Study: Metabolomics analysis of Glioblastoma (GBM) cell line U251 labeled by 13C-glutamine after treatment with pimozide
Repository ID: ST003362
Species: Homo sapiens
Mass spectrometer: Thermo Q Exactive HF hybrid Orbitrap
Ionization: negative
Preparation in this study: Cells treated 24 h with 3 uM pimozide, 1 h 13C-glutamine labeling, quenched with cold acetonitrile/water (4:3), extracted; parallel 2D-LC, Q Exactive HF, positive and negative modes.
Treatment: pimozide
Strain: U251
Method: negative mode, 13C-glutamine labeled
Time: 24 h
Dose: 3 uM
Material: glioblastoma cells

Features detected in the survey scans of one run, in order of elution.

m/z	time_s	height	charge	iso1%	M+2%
134.865	579	4.1e5	-	-	-
277.059	580	4.4e5	1	12	31
302.966	587	3.8e5	-	-	-
286.911	587	3.0e5	-	-	-
155.002	589	7.5e5	-	-	-
176.949	589	3.1e5	-	-	-
212.927	591	2.9e5	-	-	-
230.976	591	2.5e5	1	10	-
208.934	591	1.0e6	-	-	-
210.931	591	7.6e5	-	-	-
288.908	591	2.1e5	-	-	-
60.016	591	3.5e5	-	-	-
150.007	592	3.8e5	-	-	-
151.004	593	4.0e5	-	-	-
144.978	595	6.8e5	-	-	-
306.958	598	3.0e5	-	-	-
155.874	598	1.7e5	-	-	-
304.962	598	4.4e5	-	-	-
248.986	598	3.5e5	-	-	-
150.011	599	3.0e5	-	-	-
132.953	599	2.2e5	-	-	-
392.068	601	6.8e5	1	19	36
236.060	601	1.8e5	-	-	-
348.112	602	1.6e6	-	-	-
408.078	602	2.0e5	-	-	-
281.099	602	6.4e5	-	-	-
300.106	602	5.8e5	-	-	-
331.104	602	5.3e5	-	-	-
370.135	602	2.8e5	-	-	-
220.108	603	1.2e6	-	-	-
350.107	603	8.1e5	-	-	-
332.096	603	4.7e5	1	16	-
460.198	603	2.9e5	-	-	-
388.143	603	2.4e5	-	-	-
318.082	603	2.5e5	-	-	-
256.076	603	9.2e5	1	13	-
286.090	603	1.6e6	1	12	-
459.195	603	1.4e6	-	-	-
146.082	603	7.8e5	-	-	-
349.114	603	3.0e5	-	-	-
302.064	603	2.5e5	-	-	-
316.083	603	2.1e5	-	-	-
351.110	603	1.7e5	-	-	-
88.040	603	4.6e5	-	-	-
60.016	603	4.1e5	-	-	-
255.083	603	3.2e5	-	-	-
521.982	605	4.8e5	-	-	-
392.068	606	7.2e5	1	20	39
306.958	610	2.8e5	-	-	-
176.949	611	2.5e5	-	-	-
204.087	612	3.1e5	1	12	-
212.927	614	2.8e5	-	-	-
132.953	615	2.0e5	-	-	-
202.987	621	1.8e6	-	-	-
174.956	625	9.0e5	-	-	-
232.924	625	1.7e5	-	-	-
217.003	626	4.5e5	-	-	-
176.039	629	3.9e5	-	-	-
100.968	630	2.2e5	-	-	-
173.006	630	1.8e5	-	-	-
211.041	630	7.0e5	-	-	-
172.010	631	2.2e5	-	-	-
145.051	631	5.3e5	1	6	-
157.872	641	1.7e5	-	-	-
155.874	644	2.1e5	-	-	-
172.012	645	1.7e5	-	-	-
75.009	647	4.8e5	-	-	-
72.993	647	2.9e5	-	-	-
170.014	649	1.8e5	-	-	-
304.962	650	4.8e5	-	-	-
259.130	650	4.3e5	-	-	-
271.069	651	3.5e5	-	-	-
175.061	651	2.8e5	-	-	-
302.966	651	5.6e5	-	-	-
286.911	652	3.6e5	1	16	63
210.931	652	8.7e5	-	-	-
332.059	654	3.1e5	-	-	-
342.087	654	1.7e5	1	18	-
208.934	655	1.6e6	-	-	-
181.051	655	3.0e5	1	11	-
189.007	659	8.0e5	-	-	-
144.999	660	2.5e5	-	-	-
159.979	661	2.2e5	-	-	-
254.997	661	1.9e5	-	-	-
201.025	662	1.6e6	-	-	-
158.979	662	1.7e6	-	-	-
174.992	663	8.3e5	-	-	-
203.022	663	2.3e5	-	-	-
160.976	664	2.7e5	-	-	-
188.011	664	9.2e5	-	-	-
173.995	664	8.6e5	1	9	-
202.027	664	2.7e5	-	-	-
259.130	665	4.5e5	1	12	-
130.957	666	2.4e5	-	-	-
169.995	667	1.7e5	-	-	-
61.988	667	1.3e6	-	-	-
191.058	669	2.0e5	-	-	-
170.833	673	2.2e5	-	-	-
189.077	689	3.6e5	1	11	-
69.009	695	2.2e5	-	-	-
60.016	704	4.1e5	-	-	-
201.077	712	2.2e5	1	12	-
157.087	713	2.1e5	-	-	-
198.041	713	2.2e5	1	6	-
286.911	715	2.5e5	1	17	-
218.103	718	6.4e5	1	11	-
166.023	720	6.4e5	-	-	-
155.874	728	2.4e5	-	-	-
159.066	731	7.5e5	1	8	-
150.007	731	5.2e5	-	-	-
171.066	731	2.2e5	1	12	-
193.017	731	6.9e5	-	-	-
96.976	731	3.1e5	-	-	-
148.011	731	2.8e5	-	-	-
218.103	732	9.8e5	1	10	-
207.049	732	9.6e5	1	11	-
187.043	732	6.9e5	1	8	-
224.989	732	6.3e5	-	-	-
267.016	732	6.1e5	1	16	-
227.985	732	4.3e5	-	-	-
304.962	732	3.7e5	-	-	-
244.995	732	2.8e5	-	-	-
148.016	733	1.9e5	-	-	-
195.013	733	7.6e5	1	7	-
150.011	733	3.8e5	-	-	-
356.993	733	7.1e5	1	22	-
151.004	733	5.6e5	1	4	-
339.053	734	2.6e5	1	27	-
228.980	734	1.4e6	-	-	-
269.012	734	2.3e5	-	-	-
306.958	734	1.8e5	-	-	-
302.966	738	4.4e5	1	20	-
208.935	739	9.4e5	-	-	-
286.912	739	2.0e5	1	18	59
155.874	739	1.8e5	-	-	-
210.931	740	5.5e5	-	-	-
356.993	743	8.2e5	1	23	-
279.016	743	4.1e5	-	-	-
339.053	743	4.0e5	1	20	-
267.016	743	4.0e5	1	16	-
397.025	743	2.3e5	-	-	-
297.026	744	9.2e5	1	17	-
260.966	744	4.0e5	1	14	66
191.020	744	2.6e5	1	9	-
147.030	744	2.0e5	-	-	-
301.018	745	2.9e5	-	-	-
358.990	745	2.6e5	-	-	-
246.990	745	2.0e5	-	-	-
129.019	745	2.0e5	-	-	-
230.976	747	1.7e5	-	-	-
248.987	752	2.2e5	-	-	-
60.016	754	4.6e5	-	-	-
61.017	755	2.5e5	-	-	-
155.874	755	3.5e5	-	-	-
248.973	755	3.5e5	-	-	-
208.935	755	5.5e5	-	-	-
157.872	755	2.6e5	-	-	-
211.041	757	6.2e5	-	-	-
117.019	761	2.9e5	-	-	-
75.009	762	4.9e5	-	-	-
72.993	763	2.6e5	-	-	-
131.071	763	3.5e5	-	-	-
86.008	764	1.8e5	-	-	-
182.989	771	3.5e5	-	-	-
260.966	771	2.6e5	-	-	-
270.026	771	1.7e5	1	8	-
262.962	772	1.8e5	-	-	-
288.064	773	2.3e5	1	14	30
215.092	775	1.7e5	1	12	-
158.847	777	1.7e5	-	-	-
204.944	778	2.0e5	-	-	-
159.066	782	3.4e5	1	8	-
164.836	784	7.7e5	-	-	-
233.048	788	2.1e5	-	-	-
187.061	788	1.8e5	-	-	-
131.071	789	4.7e5	1	8	-
143.071	794	2.0e5	1	10	-
222.090	798	1.7e5	-	-	-
254.049	798	8.3e5	1	12	4
172.098	802	1.8e5	1	9	-
115.076	808	1.1e6	1	7	-
150.079	809	1.8e5	-	-	-
182.010	812	6.4e5	1	7	-
223.025	812	1.8e5	-	-	-
189.077	815	5.3e5	1	9	-
243.087	815	2.2e5	1	13	-
257.819	816	2.3e5	-	-	-
255.822	817	2.4e5	-	-	-
179.035	819	1.9e5	1	11	-
202.108	819	2.9e5	1	9	-
91.004	819	1.0e6	-	-	-
159.066	823	3.2e5	-	-	-
116.929	823	2.5e5	-	-	-
274.112	823	2.0e5	1	19	-
202.109	827	3.4e5	-	-	-
261.070	828	3.8e5	1	15	-
183.066	828	7.8e5	1	10	-
154.015	828	2.5e5	1	6	-
173.082	830	1.8e6	-	-	-
171.066	833	1.7e5	-	-	-
